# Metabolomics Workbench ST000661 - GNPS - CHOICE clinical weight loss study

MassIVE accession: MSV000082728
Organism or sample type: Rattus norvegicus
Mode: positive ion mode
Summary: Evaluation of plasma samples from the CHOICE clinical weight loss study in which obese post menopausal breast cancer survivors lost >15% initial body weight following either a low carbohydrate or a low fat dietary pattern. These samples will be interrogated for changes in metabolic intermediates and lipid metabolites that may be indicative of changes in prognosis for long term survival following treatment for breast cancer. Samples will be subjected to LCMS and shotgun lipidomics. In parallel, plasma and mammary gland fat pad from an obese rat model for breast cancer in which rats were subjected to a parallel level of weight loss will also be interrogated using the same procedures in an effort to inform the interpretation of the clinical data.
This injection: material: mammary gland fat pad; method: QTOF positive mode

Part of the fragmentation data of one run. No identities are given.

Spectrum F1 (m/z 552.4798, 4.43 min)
Mass | norm. int.
:--- | :---
552.4734 | 100
534.2751 | 65
534.4312 | 43
535.4624 | 43
534.4855 | 24
517.4483 | 19
534.4952 | 14
516.4637 | 9
534.3012 | 9
173.1385 | 8
338.3381 | 8
264.2724 | 7
89.0610 | 2

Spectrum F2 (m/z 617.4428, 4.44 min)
Mass | norm. int.
:--- | :---
617.4429 | 100
604.5482 | 22
529.3362 | 12
558.1656 | 7
411.3428 | 4
604.5123 | 4
604.5791 | 4
333.2047 | 4
323.1189 | 4
529.3613 | 4
362.3416 | 3
195.0334 | 2
333.1928 | 2
604.6094 | 1
557.2878 | 1
531.2390 | 1
389.2368 | 1

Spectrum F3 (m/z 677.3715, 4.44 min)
Mass | norm. int.
:--- | :---
338.3424 | 100
339.3461 | 52
321.3156 | 21
340.3503 | 11
617.1936 | 10
195.0353 | 9
483.3433 | 8
142.1231 | 7
483.3624 | 7
677.3671 | 6
149.1319 | 6
338.9672 | 5
303.3215 | 5
303.3070 | 5
212.2005 | 5
483.4014 | 4
617.1694 | 3
675.6657 | 3
226.2168 | 3
195.0434 | 3
163.1492 | 2
233.2336 | 2
209.1906 | 2
185.1840 | 2
323.2039 | 2
322.3100 | 2

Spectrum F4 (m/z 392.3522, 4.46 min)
Mass | norm. int.
:--- | :---
392.3537 | 100
126.0544 | 25
149.0227 | 15
150.0258 | 13
167.0305 | 4
195.0312 | 2
280.1630 | 2
116.9619 | 1
116.9734 | 1
279.1463 | 1

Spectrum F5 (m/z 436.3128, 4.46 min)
Mass | norm. int.
:--- | :---
376.2895 | 100
436.3115 | 99
418.3382 | 17
352.2540 | 14
153.0562 | 12
366.2724 | 11
296.1953 | 11
351.2680 | 8
324.2242 | 7
310.2154 | 6
323.2149 | 6
374.2855 | 6
338.2407 | 6
210.1219 | 6
337.2370 | 6
222.1225 | 6
376.3296 | 6
179.1057 | 6
221.1543 | 5
236.1668 | 5
154.0597 | 5
264.2037 | 5
295.1910 | 5
320.2285 | 5
362.2646 | 5
374.2646 | 5
207.1572 | 5
394.3030 | 5

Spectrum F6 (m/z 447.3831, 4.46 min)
Mass | norm. int.
:--- | :---
429.3734 | 100
447.3804 | 99
177.0913 | 22
387.3619 | 18
411.3644 | 8
419.3530 | 6
181.0498 | 5
165.0917 | 5
163.0761 | 4
401.3738 | 4
275.2037 | 4
139.0388 | 4
373.3474 | 3
137.0954 | 3
405.3622 | 3
131.0844 | 3
191.1448 | 3
369.3523 | 3
401.3394 | 3
149.0966 | 3
359.3005 | 2
205.1236 | 2
151.0765 | 2
373.3058 | 2
317.2425 | 2
233.1532 | 2
191.1092 | 2

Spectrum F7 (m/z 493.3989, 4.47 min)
Mass | norm. int.
:--- | :---
493.3933 | 100
59.0637 | 44
405.3884 | 11
451.3361 | 7
363.3151 | 5
415.3215 | 4
452.2851 | 4
155.1072 | 4
177.0930 | 3
171.1461 | 3
269.1919 | 3
135.1138 | 3
125.1359 | 3
393.3058 | 3
392.2631 | 3
165.0923 | 2
151.1674 | 2
387.3544 | 1

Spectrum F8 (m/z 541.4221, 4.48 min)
Mass | norm. int.
:--- | :---
541.4248 | 100
59.0624 | 21
284.0427 | 12
283.0438 | 12
523.3056 | 8
267.0081 | 8
383.3061 | 7
524.1110 | 6
225.0438 | 6
481.3249 | 5
421.3412 | 5
524.1313 | 5
506.4125 | 3
421.3268 | 3
356.0798 | 2
243.1219 | 2
239.2335 | 2

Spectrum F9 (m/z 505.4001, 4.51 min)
Mass | norm. int.
:--- | :---
505.3968 | 100
445.3706 | 29
59.0654 | 17
445.3256 | 5
427.3498 | 5
402.3117 | 5
309.3081 | 4
427.3869 | 4
417.3621 | 4
403.4032 | 4
375.3307 | 4
55.0638 | 3
135.1139 | 3
235.1299 | 3
487.3762 | 3
179.1026 | 3
347.2513 | 2
235.1699 | 2
95.0877 | 2
165.0878 | 2
417.3779 | 1
333.2390 | 1

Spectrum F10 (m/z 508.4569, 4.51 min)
Mass | norm. int.
:--- | :---
491.4348 | 100
314.3535 | 54
133.0834 | 35
491.4151 | 34
239.1529 | 24
195.0295 | 7
95.0836 | 5

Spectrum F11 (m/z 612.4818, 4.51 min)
Mass | norm. int.
:--- | :---
577.4377 | 100
285.2367 | 64
293.2160 | 57
477.3533 | 45
456.9967 | 22
437.3221 | 22
367.2486 | 20
595.4619 | 19
577.4733 | 19
543.4444 | 18
594.4194 | 6
367.2851 | 5

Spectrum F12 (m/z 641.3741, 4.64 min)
Mass | norm. int.
:--- | :---
624.3210 | 100
195.0354 | 63
568.2608 | 12
512.1956 | 12
509.1918 | 9
511.1927 | 8
116.9691 | 7
567.2585 | 4
433.1485 | 3
453.1110 | 3
447.3548 | 3
510.1871 | 2
223.0491 | 2
273.2181 | 2
134.9793 | 2
456.1293 | 2

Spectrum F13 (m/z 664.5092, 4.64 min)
Mass | norm. int.
:--- | :---
629.4784 | 100
293.2121 | 34
337.2743 | 29
367.2459 | 23
623.3191 | 13
622.3108 | 13
470.3297 | 13
195.0358 | 13
566.2479 | 9
646.4802 | 8
611.4592 | 7
492.3718 | 6
647.4826 | 6
184.0734 | 6
509.1865 | 6
217.0189 | 6
567.2674 | 4
469.3441 | 4
621.3220 | 3
557.0965 | 3
275.2026 | 3
470.3745 | 3
629.5417 | 3
604.3650 | 3
531.4033 | 2
454.1553 | 2

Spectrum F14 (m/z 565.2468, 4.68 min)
Mass | norm. int.
:--- | :---
565.2479 | 100
509.1851 | 64
371.0544 | 24
453.1214 | 20
223.0516 | 19
279.1149 | 12
335.1768 | 10
195.0356 | 7
271.2055 | 6
397.0602 | 5
215.1425 | 4
329.0091 | 4
241.0616 | 2
297.1232 | 2
311.0000 | 2
205.0415 | 2
213.1649 | 2
392.0553 | 1

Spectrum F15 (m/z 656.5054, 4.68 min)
Mass | norm. int.
:--- | :---
656.5110 | 100
467.3726 | 75
383.2412 | 43
643.2965 | 22
639.3121 | 6
313.2930 | 5
155.1055 | 5
109.1014 | 3
505.3865 | 3
638.4970 | 2
621.4171 | 2
327.2563 | 2
639.3357 | 2

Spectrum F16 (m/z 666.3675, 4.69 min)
Mass | norm. int.
:--- | :---
621.3100 | 100
666.3690 | 95
509.1867 | 12
565.2458 | 9
433.1555 | 4
453.1218 | 3
279.1135 | 2

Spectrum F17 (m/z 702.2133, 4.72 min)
Mass | norm. int.
:--- | :---
355.0705 | 100
702.2130 | 93
371.1017 | 89
429.0895 | 67
445.1200 | 62
341.0185 | 47
281.0521 | 30
266.9998 | 24
223.0640 | 24
667.1740 | 20
297.0821 | 17
207.0328 | 8
519.1400 | 6
315.0934 | 4
73.0486 | 4
503.1065 | 4
147.0659 | 3
685.1826 | 3
359.0286 | 3
149.0448 | 3
651.1458 | 2
415.0395 | 2
463.1312 | 2
324.9883 | 2
221.0858 | 2

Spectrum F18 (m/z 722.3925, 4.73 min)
Mass | norm. int.
:--- | :---
621.3082 | 100
722.3953 | 43
565.2523 | 9
509.1869 | 6
102.0915 | 4
359.2640 | 3
335.1767 | 2
705.4048 | 2
704.3083 | 2

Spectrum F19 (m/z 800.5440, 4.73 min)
Mass | norm. int.
:--- | :---
782.5602 | 100
641.5141 | 40
184.0727 | 28
764.5253 | 12
659.5250 | 8
682.4457 | 6
798.0605 | 5
559.4353 | 4
341.3078 | 4
185.0768 | 3
628.4653 | 3
543.4431 | 3
623.5092 | 3
615.5150 | 3
783.5407 | 3
277.2162 | 3
439.3370 | 3
506.3567 | 2
505.3472 | 2
639.4846 | 2
186.0803 | 2
629.4756 | 2

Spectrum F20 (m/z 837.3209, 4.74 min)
Mass | norm. int.
:--- | :---
643.2910 | 100
837.3239 | 90
217.0172 | 27

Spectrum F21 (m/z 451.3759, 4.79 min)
Mass | norm. int.
:--- | :---
451.3784 | 100
293.2115 | 19
265.1857 | 16
187.0375 | 15
177.0886 | 15
307.2290 | 11
391.3176 | 9
279.2008 | 8
179.1105 | 7
165.0891 | 7
165.1036 | 7
433.3696 | 7
391.2855 | 6
187.0505 | 6
177.1234 | 6
57.0813 | 6
167.1061 | 4
151.0751 | 4
85.1015 | 3
71.0879 | 3
59.0651 | 3
335.2618 | 2
191.1079 | 2
181.0831 | 1
81.0712 | 1
69.0701 | 1

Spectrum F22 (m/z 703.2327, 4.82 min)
Mass | norm. int.
:--- | :---
356.0709 | 100
372.1032 | 98
355.0699 | 94
430.0892 | 76
446.1241 | 76
371.0997 | 61
445.1213 | 53
342.0208 | 44
429.0894 | 42
668.1701 | 38
341.0181 | 38
223.0654 | 27
281.0512 | 27
282.0536 | 26
267.0000 | 22
268.0013 | 20
297.0835 | 19
224.0627 | 12
298.0844 | 12
207.0327 | 10
300.0706 | 8
519.1422 | 8
389.1121 | 6
73.0490 | 6
221.0930 | 6
652.1362 | 6
686.1820 | 5
147.0661 | 5

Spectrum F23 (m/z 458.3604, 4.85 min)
Mass | norm. int.
:--- | :---
458.3608 | 100
192.0653 | 43
441.3466 | 43
325.3054 | 34
441.3867 | 17
440.4130 | 9
135.1163 | 5
167.1085 | 4
121.0986 | 3
109.0965 | 3
107.0873 | 3
195.0314 | 2
175.1452 | 2
59.0682 | 1

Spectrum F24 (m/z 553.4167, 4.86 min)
Mass | norm. int.
:--- | :---
553.4111 | 100
535.4380 | 35
59.0629 | 33
464.3868 | 28
321.2171 | 15
476.3688 | 15
195.0359 | 10
446.3697 | 5
384.3660 | 4
493.3307 | 2
477.3702 | 2
458.3592 | 2

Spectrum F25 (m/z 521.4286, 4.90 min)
Mass | norm. int.
:--- | :---
521.4329 | 100
59.0647 | 37
461.3593 | 4
519.7371 | 3
503.3737 | 3
400.9935 | 1

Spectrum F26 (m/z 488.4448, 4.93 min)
Mass | norm. int.
:--- | :---
470.3692 | 100
428.3619 | 62
446.3695 | 28
488.4500 | 15
446.3909 | 11
217.1237 | 10
178.0934 | 9
276.2965 | 9
376.2106 | 9
205.1196 | 9
165.0898 | 7
470.4135 | 7
203.1039 | 6
166.0932 | 6
218.1236 | 6
447.2809 | 5
177.0902 | 5
203.1350 | 4
180.0769 | 4
136.0799 | 4
125.1314 | 3
190.0971 | 3
427.3658 | 3
246.1506 | 2
427.3474 | 2
223.0985 | 2
204.1072 | 2
81.0699 | 2

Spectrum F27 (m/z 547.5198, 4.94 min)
Mass | norm. int.
:--- | :---
427.3633 | 100
547.5208 | 81
445.3692 | 73
487.3791 | 56
210.1863 | 37
399.3636 | 29
203.1058 | 26
165.0946 | 24
227.2132 | 15
189.0915 | 14
217.1261 | 12
487.3403 | 11
445.3484 | 10
231.1339 | 9
177.0884 | 9
301.2126 | 9
151.0771 | 8
429.3877 | 8
227.2324 | 7
191.1084 | 7
189.1263 | 7
175.0736 | 7
205.1206 | 6
231.1500 | 6
175.1100 | 5
167.0769 | 5
163.0824 | 5
191.1244 | 3

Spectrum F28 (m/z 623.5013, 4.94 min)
Mass | norm. int.
:--- | :---
623.5042 | 100
605.4769 | 15
337.2751 | 7
563.3419 | 6
349.2514 | 5
313.2712 | 5
195.0361 | 5
511.2051 | 3
567.2557 | 3
367.2454 | 3
563.3685 | 3
587.4734 | 3
510.1824 | 2
293.2198 | 2
545.3445 | 2
224.0497 | 2
545.3683 | 2
151.1123 | 2
588.4868 | 2
275.1964 | 1
562.3511 | 1
161.1333 | 1
293.2036 | 1
563.4036 | 1
447.3749 | 1
411.3459 | 1
59.0621 | 1
367.2817 | 1

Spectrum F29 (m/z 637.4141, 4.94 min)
Mass | norm. int.
:--- | :---
195.0369 | 100
581.2452 | 70
116.9661 | 9
389.2565 | 8
393.1052 | 6
637.4136 | 5

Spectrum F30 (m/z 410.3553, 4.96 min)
Mass | norm. int.
:--- | :---
149.0214 | 100
220.1431 | 56
205.1210 | 49
151.0753 | 48
160.0985 | 47
336.2581 | 47
280.2004 | 46
318.2512 | 46
393.2256 | 40
374.3111 | 40
166.0934 | 39
177.0880 | 39
192.1083 | 38
248.1721 | 38
195.0365 | 36
165.0893 | 32
178.0928 | 32
191.1062 | 31
137.0590 | 30
113.1282 | 29
392.3349 | 27
152.0795 | 25
57.0716 | 25
202.1368 | 24
85.1021 | 24
123.1189 | 23
266.1815 | 22
265.1768 | 22

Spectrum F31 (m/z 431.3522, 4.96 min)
Mass | norm. int.
:--- | :---
431.3535 | 100
237.0839 | 76
195.0364 | 52
116.9679 | 21
167.0714 | 10
385.3503 | 8
389.3394 | 8
403.3578 | 7
371.3299 | 6
413.3418 | 4
134.9798 | 4
179.0735 | 3
217.1209 | 3
207.0985 | 2
263.2015 | 2
175.1104 | 2
181.0873 | 2
291.1934 | 2
152.9868 | 2

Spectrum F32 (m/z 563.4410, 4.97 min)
Mass | norm. int.
:--- | :---
545.4562 | 100
285.2416 | 93
335.2553 | 70
261.2180 | 38
243.2096 | 25
485.3215 | 24
505.3878 | 18
545.3886 | 17
59.0646 | 16
502.3264 | 12
169.1068 | 7
326.9871 | 6
317.2429 | 6
95.0836 | 5
195.0375 | 5
447.3790 | 4
109.1024 | 4
293.2081 | 3
100.1143 | 3

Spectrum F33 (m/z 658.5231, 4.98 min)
Mass | norm. int.
:--- | :---
195.0358 | 100
658.5239 | 24
196.0396 | 21
116.9694 | 8
589.4863 | 6
313.2778 | 6
467.3768 | 5
227.1267 | 4
351.2527 | 4
491.4148 | 3
134.9785 | 2
117.9704 | 2
411.3490 | 2

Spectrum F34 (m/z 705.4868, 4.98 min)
Mass | norm. int.
:--- | :---
705.4848 | 100
545.3782 | 30
545.3987 | 11
373.1000 | 10
432.0763 | 10
358.0920 | 8
430.0876 | 7
59.0633 | 7
589.4822 | 7
372.0983 | 7
511.3565 | 6
207.0955 | 6
559.3920 | 6
357.0663 | 5
184.0734 | 5
559.4175 | 5
415.0287 | 4
355.0668 | 4
342.0201 | 4
300.0787 | 4
281.0493 | 4
147.0629 | 3
225.0653 | 3
431.0829 | 3
59.0691 | 2
448.1336 | 2
545.4215 | 2

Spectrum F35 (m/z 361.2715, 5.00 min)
Mass | norm. int.
:--- | :---
361.2706 | 100
269.2220 | 13
203.1819 | 10
116.9719 | 9
195.0366 | 8
240.9829 | 7
105.0687 | 7
117.0739 | 5
91.0590 | 5
165.0572 | 5
133.1012 | 4
195.0622 | 3
187.1474 | 3
93.0736 | 3
195.0513 | 3
85.0681 | 1
81.0788 | 1
69.0714 | 1
57.0382 | 1

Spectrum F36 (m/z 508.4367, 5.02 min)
Mass | norm. int.
:--- | :---
508.4378 | 100
490.4371 | 34
430.3581 | 16
463.3744 | 15
445.3686 | 9
236.2368 | 6
59.0673 | 1

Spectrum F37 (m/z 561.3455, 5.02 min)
Mass | norm. int.
:--- | :---
561.3445 | 100
483.3147 | 21
501.3235 | 12
363.2578 | 11
543.3269 | 9
445.3679 | 9
543.4118 | 3
205.0216 | 3
381.2765 | 2
195.0371 | 2
501.3530 | 1
473.3017 | 1
470.3663 | 1
457.3242 | 1
265.0347 | 1
151.0775 | 1
245.1168 | 1
235.0264 | 1
233.0474 | 1
109.1026 | 1
439.3184 | 1

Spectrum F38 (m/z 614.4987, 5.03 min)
Mass | norm. int.
:--- | :---
614.4918 | 100
439.3438 | 76
479.3742 | 75
563.4634 | 41
285.2437 | 40
335.2603 | 32
545.4592 | 22
351.2504 | 14
195.0377 | 13
261.2191 | 13
561.4428 | 11
579.3734 | 10
277.2175 | 10
479.4003 | 9
376.2613 | 9
351.2619 | 7
317.2511 | 6
171.1232 | 6
243.2157 | 6
196.0434 | 5
211.2049 | 5
159.1170 | 5
596.4852 | 4
95.0869 | 4
596.5057 | 4
121.1005 | 4
281.0104 | 3
477.8638 | 3

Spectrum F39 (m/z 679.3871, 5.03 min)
Mass | norm. int.
:--- | :---
485.3541 | 100
217.0192 | 57
679.3942 | 47
548.3076 | 18
59.0620 | 12
567.3809 | 10
507.3691 | 10
217.0355 | 10
619.3625 | 8
591.3662 | 8
619.2800 | 5
116.9698 | 4

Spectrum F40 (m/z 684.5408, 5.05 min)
Mass | norm. int.
:--- | :---
684.5387 | 100
615.4972 | 31
339.2890 | 21
351.2519 | 14
493.3913 | 14
633.5073 | 13
227.1271 | 12
517.4269 | 10
437.3613 | 8
184.0749 | 6
549.4168 | 6
533.4238 | 3
277.2173 | 3
509.3865 | 3
229.1456 | 3
293.2093 | 3
367.2520 | 2
649.5095 | 2
265.2540 | 2
509.4124 | 2
631.4830 | 2
247.2396 | 2
531.3962 | 1
519.4090 | 1
125.0040 | 1
543.4648 | 1
532.4113 | 1
535.4031 | 1

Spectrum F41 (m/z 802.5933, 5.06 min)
Mass | norm. int.
:--- | :---
802.5903 | 100
784.5844 | 98
184.0734 | 24
608.4691 | 7
617.5119 | 2

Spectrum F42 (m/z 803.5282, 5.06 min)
Mass | norm. int.
:--- | :---
785.5884 | 100
803.5245 | 37
184.0737 | 23
337.2755 | 10
609.4679 | 7
387.2885 | 5
784.5735 | 4
618.5239 | 3
785.5255 | 3
185.0752 | 3
785.4984 | 3
743.4964 | 2

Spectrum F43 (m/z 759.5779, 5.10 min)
Mass | norm. int.
:--- | :---
574.4934 | 100
618.5196 | 70
184.0732 | 29
741.5256 | 27
659.4421 | 12
617.5060 | 11
741.5527 | 10
573.5054 | 10
449.3181 | 8
741.5823 | 7
342.3182 | 6
724.5400 | 6
742.5336 | 6
600.4924 | 5
314.2637 | 5
536.4337 | 4
185.0796 | 4

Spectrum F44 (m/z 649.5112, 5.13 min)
Mass | norm. int.
:--- | :---
649.5096 | 100
631.4908 | 34
293.2135 | 10
339.2942 | 8
217.0165 | 7
455.3104 | 5
367.2463 | 3
455.3465 | 3
464.3079 | 3
631.5283 | 3
331.2624 | 3
631.5901 | 3
632.5059 | 2
533.4147 | 2
393.2226 | 1
631.4169 | 1
614.4860 | 1
336.2347 | 1
332.2811 | 1
204.1799 | 1
275.2026 | 1
171.1154 | 1
227.1325 | 1
613.4706 | 1
200.1495 | 1
195.0338 | 1
397.3256 | 1

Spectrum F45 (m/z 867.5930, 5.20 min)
Mass | norm. int.
:--- | :---
628.5383 | 100
627.5358 | 15
341.3061 | 9
849.5874 | 8
342.3087 | 6
142.0494 | 4
195.0360 | 3
798.5953 | 2
626.5237 | 2
362.2761 | 2

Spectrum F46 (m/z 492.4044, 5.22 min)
Mass | norm. int.
:--- | :---
492.4050 | 100
418.3661 | 48
416.3906 | 36
159.1035 | 28
185.1345 | 16
107.0883 | 9
152.0746 | 7
87.0639 | 3

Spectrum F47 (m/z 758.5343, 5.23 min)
Mass | norm. int.
:--- | :---
758.5439 | 100
617.5140 | 26
573.4882 | 10
184.0735 | 6
495.4085 | 2
740.5429 | 2
277.2164 | 2
599.5004 | 2
740.5068 | 1
179.1477 | 1
264.1338 | 1
599.4799 | 1
479.3716 | 1
135.1175 | 1
433.2412 | 1
429.3128 | 1
756.1439 | 1
697.5127 | 1
295.2312 | 1

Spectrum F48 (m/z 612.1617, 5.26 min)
Mass | norm. int.
:--- | :---
355.0693 | 100
281.0513 | 98
297.0825 | 66
612.1647 | 44
223.0639 | 37
595.1344 | 20
207.0330 | 16
299.0635 | 15
373.0840 | 8
266.9979 | 8
267.0257 | 4
371.0998 | 3
371.1126 | 3
265.0164 | 3
535.9748 | 2

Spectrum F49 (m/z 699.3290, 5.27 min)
Mass | norm. int.
:--- | :---
195.0348 | 100
639.0674 | 32
116.9679 | 16
355.0721 | 4

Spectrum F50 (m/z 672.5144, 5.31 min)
Mass | norm. int.
:--- | :---
584.3980 | 100
654.4786 | 47
583.3961 | 15
655.4817 | 10
572.4054 | 8
502.3646 | 6
335.2191 | 6
532.3674 | 6
503.3704 | 6
556.4131 | 6
336.2268 | 5
637.5003 | 4
532.3979 | 4
670.3698 | 3
542.3929 | 3
601.4095 | 3
598.4163 | 3
558.4043 | 3
531.3731 | 3
247.1298 | 2
670.3401 | 2
419.2782 | 2
391.2453 | 2
583.4220 | 2

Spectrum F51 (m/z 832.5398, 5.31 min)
Mass | norm. int.
:--- | :---
647.5031 | 100
814.6083 | 15
797.5923 | 11
184.0736 | 7
361.2766 | 7
439.3401 | 6
631.4893 | 6
613.4886 | 4
649.5302 | 3
503.3677 | 3
779.5557 | 3
517.3497 | 3
815.5636 | 2
814.5529 | 2
772.5372 | 2
